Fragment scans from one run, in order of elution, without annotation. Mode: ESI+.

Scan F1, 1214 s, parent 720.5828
- Major [33-100%]: 184.074
- Moderate [8-33%]: 185.078 / 186.079

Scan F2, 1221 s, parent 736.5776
- Major [33-100%]: 184.074
- Moderate [8-33%]: 185.077 / 186.078

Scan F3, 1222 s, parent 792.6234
- Major [33-100%]: 607.674 / 651.539 / 734.596
- Moderate [8-33%]: 184.056 / 605.612 / 606.581 / 733.592 / 774.598
- Minor [0-8%]: 262.289 / 612.596 / 619.615 / 630.686 / 652.179 / 732.574 / 749.678

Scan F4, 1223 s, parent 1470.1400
- Major [33-100%]: 734.635 / 735.606 / 736.573
- Moderate [8-33%]: 748.582 / 749.553 / 750.599
- Minor [0-8%]: 733.982 / 917.804 / 918.760 / 919.674 / 1411.121

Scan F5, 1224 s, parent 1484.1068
- Major [33-100%]: 1117.293
- Moderate [8-33%]: 737.810 / 739.611 / 746.753 / 748.727 / 750.121 / 750.797 / 752.519 / 767.358 / 883.605 / 919.667 / 1113.049
- Minor [0-8%]: 482.305 / 526.407 / 734.608 / 757.557 / 765.720 / 1116.476

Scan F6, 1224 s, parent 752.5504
- Major [33-100%]: 164.008 / 387.290 / 388.294 / 389.296 / 611.503
- Moderate [8-33%]: 120.967 / 184.074 / 266.286 / 267.289 / 361.272 / 362.279 / 363.282 / 364.264 / 365.266 / 366.270 / 589.513 / 709.481 / 752.543
- Minor [0-8%]: 95.086 / 109.102 / 290.127 / 332.834 / 351.812 / 371.916 / 391.281 / 627.902 / 658.798 / 681.302

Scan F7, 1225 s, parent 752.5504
- Major [33-100%]: 364.247 / 365.250 / 366.254 / 388.320 / 389.290 / 391.295 / 734.614
- Moderate [8-33%]: 362.282 / 387.253 / 390.334 / 392.288 / 611.626 / 693.549 / 709.592
- Minor [0-8%]: 266.299 / 267.334 / 361.434 / 363.358 / 733.996

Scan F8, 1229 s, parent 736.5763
- Major [33-100%]: 184.074
- Moderate [8-33%]: 185.077 / 186.078

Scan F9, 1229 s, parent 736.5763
- Major [33-100%]: 184.044
- Moderate [8-33%]: 185.010 / 186.016

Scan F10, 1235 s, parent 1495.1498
- Major [33-100%]: 734.669 / 735.708 / 760.619 / 761.659
- Moderate [8-33%]: 748.660 / 749.788 / 774.637 / 775.682 / 917.763 / 1436.183
- Minor [0-8%]: 733.665 / 762.709 / 918.649 / 943.898 / 944.903 / 945.815 / 946.879

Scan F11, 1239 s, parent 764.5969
- Major [33-100%]: 184.074 / 185.077 / 186.078
- Moderate [8-33%]: 187.082

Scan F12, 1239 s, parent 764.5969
- Major [33-100%]: 184.024 / 184.986 / 185.989
- Moderate [8-33%]: 187.002
- Minor [0-8%]: 623.527 / 721.535

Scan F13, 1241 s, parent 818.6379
- Major [33-100%]: 677.581 / 760.649
- Moderate [8-33%]: 184.100
- Minor [0-8%]: 633.522 / 758.550 / 759.706 / 761.363

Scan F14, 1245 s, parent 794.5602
- Major [33-100%]: 653.558
- Moderate [8-33%]: 184.022 / 652.594
- Minor [0-8%]: 651.623

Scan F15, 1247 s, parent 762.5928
- Major [33-100%]: 184.092
- Moderate [8-33%]: 185.093 / 186.084 / 378.328 / 385.329
- Minor [0-8%]: 744.664

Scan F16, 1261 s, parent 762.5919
- Major [33-100%]: 184.074
- Moderate [8-33%]: 185.077 / 186.078

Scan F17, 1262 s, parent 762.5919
- Major [33-100%]: 184.032
- Moderate [8-33%]: 185.009 / 506.252
- Minor [0-8%]: 186.083 / 441.249 / 480.358 / 719.453

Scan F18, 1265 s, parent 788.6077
- Major [33-100%]: 184.053
- Moderate [8-33%]: 185.061
- Minor [0-8%]: 186.041 / 506.303 / 745.549

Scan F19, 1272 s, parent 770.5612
- Major [33-100%]: 629.609
- Moderate [8-33%]: 184.078 / 627.575 / 628.736

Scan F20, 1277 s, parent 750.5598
- Major [33-100%]: 184.074
- Moderate [8-33%]: 185.077 / 186.078
- Minor [0-8%]: 146.982

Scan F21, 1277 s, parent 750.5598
- Major [33-100%]: 184.067
- Moderate [8-33%]: 185.079 / 364.349 / 392.351 / 625.744 / 626.699 / 663.580 / 706.560 / 707.560
- Minor [0-8%]: 186.156 / 267.238 / 359.289 / 386.321 / 387.374 / 390.292 / 478.464 / 607.587 / 609.609 / 627.590 / 651.682 / 652.576 / 662.846 / 705.542 / 732.797

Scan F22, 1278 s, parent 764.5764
- Major [33-100%]: 378.322 / 387.340
- Moderate [8-33%]: 404.339 / 746.653
- Minor [0-8%]: 184.141 / 280.311 / 361.388 / 623.692 / 663.649

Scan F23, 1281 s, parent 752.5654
- Major [33-100%]: 364.280 / 390.278 / 611.555
- Moderate [8-33%]: 363.339 / 389.351 / 734.552
- Minor [0-8%]: 390.888 / 665.495 / 693.508 / 708.485 / 709.520

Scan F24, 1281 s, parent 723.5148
- Major [33-100%]: 146.982 / 184.074 / 185.077 / 599.505 / 603.535 / 625.517
- Moderate [8-33%]: 120.966 / 133.086 / 186.079 / 441.239 / 551.336 / 577.514 / 608.398
- Minor [0-8%]: 116.146 / 141.082 / 168.961 / 285.885 / 302.675 / 323.961 / 389.690 / 422.928 / 552.341 / 568.273 / 605.913 / 640.316 / 664.453 / 685.057 / 716.307

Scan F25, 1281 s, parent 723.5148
- Major [33-100%]: 599.546 / 625.535 / 664.544
- Moderate [8-33%]: 184.081 / 706.633
- Minor [0-8%]: 185.161 / 186.121 / 577.570 / 582.567 / 603.582 / 608.318 / 663.903 / 679.630 / 680.671

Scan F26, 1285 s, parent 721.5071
- Major [33-100%]: 184.074 / 185.078 / 186.078
- Moderate [8-33%]: 187.082
- Minor [0-8%]: 104.014 / 126.955 / 133.087 / 187.963 / 188.083 / 206.075 / 238.835 / 247.207 / 255.227 / 321.968 / 323.994 / 324.100 / 470.002 / 551.328 / 585.370 / 615.282 / 674.517 / 694.628

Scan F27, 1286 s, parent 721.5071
- Major [33-100%]: 184.171 / 185.047 / 186.066 / 663.521 / 705.597
- Moderate [8-33%]: 481.485 / 704.558
- Minor [0-8%]: 177.161 / 186.941 / 221.219 / 328.358 / 335.370 / 417.435 / 431.110 / 462.502 / 465.325 / 480.568 / 482.412 / 575.714 / 581.763 / 598.629 / 599.819 / 607.649 / 617.516 / 661.507 / 679.594 / 703.508 / 713.148

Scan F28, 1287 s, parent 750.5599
- Major [33-100%]: 184.074
- Moderate [8-33%]: 185.077 / 186.078
- Minor [0-8%]: 146.982 / 387.288 / 603.536

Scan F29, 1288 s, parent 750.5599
- Major [33-100%]: 184.096 / 392.394 / 663.510
- Moderate [8-33%]: 185.108 / 364.383 / 387.384 / 390.355 / 609.393 / 626.572 / 652.587 / 691.635 / 707.549 / 721.395 / 732.615
- Minor [0-8%]: 186.107 / 359.237 / 374.178 / 462.439 / 466.397 / 470.310 / 478.844 / 535.625 / 565.727 / 586.715 / 603.617 / 607.522 / 630.448 / 717.801

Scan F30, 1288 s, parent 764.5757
- Major [33-100%]: 184.074
- Moderate [8-33%]: 102.128 / 185.077 / 387.290
- Minor [0-8%]: 91.054 / 93.070 / 95.086 / 107.086 / 119.086 / 135.118 / 146.982 / 186.078 / 359.258 / 361.273 / 378.278 / 406.310

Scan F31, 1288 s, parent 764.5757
- Major [33-100%]: 184.068 / 378.289 / 387.319 / 406.289 / 640.492 / 746.649
- Moderate [8-33%]: 359.418 / 392.359 / 404.298 / 623.661 / 663.522 / 734.727
- Minor [0-8%]: 185.162 / 186.152 / 361.271 / 387.967 / 462.447 / 507.449 / 579.652 / 603.686 / 604.730 / 629.156 / 637.025 / 664.398 / 705.611 / 721.757 / 744.763 / 745.684

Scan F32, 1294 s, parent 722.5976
- Major [33-100%]: 184.074
- Moderate [8-33%]: 185.077 / 186.078

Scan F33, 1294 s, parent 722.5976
- Major [33-100%]: 184.032
- Moderate [8-33%]: 185.043 / 186.015

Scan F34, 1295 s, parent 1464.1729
- Major [33-100%]: 720.600 / 744.595
- Moderate [8-33%]: 734.627 / 758.625 / 927.568
- Minor [0-8%]: 721.211 / 742.710 / 903.642 / 1405.244

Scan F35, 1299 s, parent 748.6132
- Major [33-100%]: 184.069 / 705.495
- Moderate [8-33%]: 185.064 / 186.062
- Minor [0-8%]: 386.269 / 607.575 / 625.640

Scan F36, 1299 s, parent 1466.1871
- Major [33-100%]: 720.615 / 746.612
- Moderate [8-33%]: 734.650 / 760.638 / 929.556
- Minor [0-8%]: 721.674 / 722.716 / 744.779 / 903.555 / 1407.340

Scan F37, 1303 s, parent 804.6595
- Major [33-100%]: 164.009 / 184.074 / 663.533
- Moderate [8-33%]: 120.967 / 146.982 / 185.077 / 186.078 / 323.984 / 385.273 / 386.277 / 387.283 / 641.553 / 745.518 / 761.508
- Minor [0-8%]: 230.245 / 331.819 / 379.047 / 403.932 / 463.226 / 506.288 / 522.124 / 553.641 / 567.165 / 581.991 / 605.557 / 638.104 / 640.979 / 667.733

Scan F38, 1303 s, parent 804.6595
- Major [33-100%]: 419.424 / 605.763 / 619.750 / 663.640 / 745.596 / 761.683
- Moderate [8-33%]: 184.074 / 386.374 / 387.363 / 418.347 / 420.468 / 464.513 / 664.682 / 681.714 / 746.686 / 760.987 / 768.618 / 769.701 / 786.634
- Minor [0-8%]: 385.455 / 412.256 / 523.330 / 524.447 / 606.433 / 655.432 / 676.800 / 762.635 / 787.810

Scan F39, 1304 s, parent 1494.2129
- Major [33-100%]: 746.602 / 747.612 / 748.588
- Moderate [8-33%]: 761.617 / 930.707
- Minor [0-8%]: 760.656 / 762.633 / 929.689 / 931.644 / 1435.284

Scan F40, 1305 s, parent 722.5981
- Major [33-100%]: 184.074
- Moderate [8-33%]: 185.078 / 186.078

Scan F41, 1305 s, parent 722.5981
- Major [33-100%]: 184.012 / 185.014
- Moderate [8-33%]: 185.986 / 705.573
- Minor [0-8%]: 704.866

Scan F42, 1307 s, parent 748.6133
- Major [33-100%]: 184.035
- Moderate [8-33%]: 185.031 / 186.038

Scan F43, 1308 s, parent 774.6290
- Major [33-100%]: 184.006
- Moderate [8-33%]: 185.027 / 731.494
- Minor [0-8%]: 186.019 / 633.523

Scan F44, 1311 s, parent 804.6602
- Major [33-100%]: 390.296 / 415.316
- Moderate [8-33%]: 663.629 / 786.635
- Minor [0-8%]: 292.308 / 523.431 / 619.598 / 746.745

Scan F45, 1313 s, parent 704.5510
- Major [33-100%]: 339.290 / 340.293 / 341.296
- Moderate [8-33%]: 266.284 / 267.288 / 313.276 / 314.281 / 364.261 / 365.267
- Minor [0-8%]: 93.896 / 95.086 / 97.102 / 104.949 / 109.101 / 114.939 / 135.117 / 184.074 / 207.036 / 266.259 / 268.292 / 285.299 / 315.283 / 323.979 / 329.181 / 366.269 / 419.044 / 481.104 / 651.139

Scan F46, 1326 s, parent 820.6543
- Major [33-100%]: 761.632 / 762.628
- Moderate [8-33%]: 635.643 / 679.652 / 760.863
- Minor [0-8%]: 183.979 / 634.495 / 637.678 / 678.584 / 776.657 / 777.551 / 802.778

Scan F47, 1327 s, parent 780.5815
- Major [33-100%]: 388.378 / 392.332 / 393.353 / 394.348
- Moderate [8-33%]: 387.370 / 389.355 / 639.617 / 721.542 / 762.697
- Minor [0-8%]: 365.383 / 737.534 / 761.948

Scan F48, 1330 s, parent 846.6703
- Major [33-100%]: 184.020 / 788.577
- Moderate [8-33%]: 578.358 / 661.674
- Minor [0-8%]: 508.406 / 661.007 / 684.668 / 705.697 / 786.677 / 789.340

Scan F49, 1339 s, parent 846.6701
- Major [33-100%]: 661.645
- Moderate [8-33%]: 705.602 / 788.665
- Minor [0-8%]: 787.854

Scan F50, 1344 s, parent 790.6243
- Major [33-100%]: 184.074
- Moderate [8-33%]: 185.077
- Minor [0-8%]: 125.000 / 186.078

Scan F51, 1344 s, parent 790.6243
- Major [33-100%]: 184.026
- Moderate [8-33%]: 185.008
- Minor [0-8%]: 186.034 / 506.230 / 534.335 / 746.589 / 747.492

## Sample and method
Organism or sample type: Homo sapiens
Mass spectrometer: LTQ Orbitrap Velos
Strain: HEK293T
Treatment: viral protein E plasmid
Material: cells
Time: 48 h
Dataset: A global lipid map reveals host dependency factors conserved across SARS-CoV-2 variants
